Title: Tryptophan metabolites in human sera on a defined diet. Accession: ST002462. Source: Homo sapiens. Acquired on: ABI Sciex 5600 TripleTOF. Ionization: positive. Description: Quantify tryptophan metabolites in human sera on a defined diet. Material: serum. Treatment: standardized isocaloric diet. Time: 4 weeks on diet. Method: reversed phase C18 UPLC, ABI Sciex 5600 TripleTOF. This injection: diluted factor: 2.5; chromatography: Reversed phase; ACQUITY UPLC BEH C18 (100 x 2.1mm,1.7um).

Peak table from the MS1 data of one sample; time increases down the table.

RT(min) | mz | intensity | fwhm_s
18.71 | 341.314 | 2.6e2 | 14
18.71 | 323.297 | 2.1e2 | 16
18.71 | 325.310 | 2.0e2 | 18
18.71 | 356.341 | 1.2e2 | 23
18.71 | 181.103 | 1.2e2 | 30
18.71 | 416.330 | 9.4e1 | 44
18.71 | 237.245 | 9.3e1 | 18
18.71 | 158.170 | 8.7e1 | 21
18.71 | 51.013 | 8.3e1 | 16
18.71 | 109.093 | 7.8e1 | 32
18.78 | 67.033 | 7.0e2 | 18
18.78 | 305.192 | 6.3e2 | 39
18.78 | 173.096 | 5.2e2 | 28
18.78 | 429.294 | 3.9e2 | 23
18.78 | 136.125 | 3.8e2 | 51
18.78 | 313.183 | 2.8e2 | 18
18.78 | 365.182 | 1.7e2 | 71
18.78 | 213.133 | 1.5e2 | 23
18.78 | 103.964 | 1.3e2 | 25
18.78 | 94.072 | 1.3e2 | 14
18.78 | 285.312 | 1.1e2 | 34
18.78 | 128.971 | 1.0e2 | 18
18.78 | 88.119 | 9.1e1 | 32
18.78 | 241.131 | 8.6e1 | 21
18.78 | 309.203 | 8.4e1 | 18
18.78 | 150.041 | 8.2e1 | 18
18.78 | 116.154 | 7.5e1 | 12
18.78 | 153.106 | 7.1e1 | 53
18.78 | 221.213 | 7.0e1 | 21
18.78 | 56.015 | 6.8e1 | 21
18.78 | 90.984 | 6.8e1 | 23
18.78 | 52.009 | 5.6e1 | 41
18.82 | 124.098 | 9.3e2 | 28
18.82 | 343.328 | 4.6e2 | 37
18.82 | 385.346 | 4.3e2 | 18
18.82 | 150.143 | 3.5e2 | 51
18.82 | 384.374 | 3.4e2 | 16
18.82 | 215.150 | 3.4e2 | 23
18.82 | 265.132 | 3.4e2 | 14
18.82 | 341.136 | 3.0e2 | 9
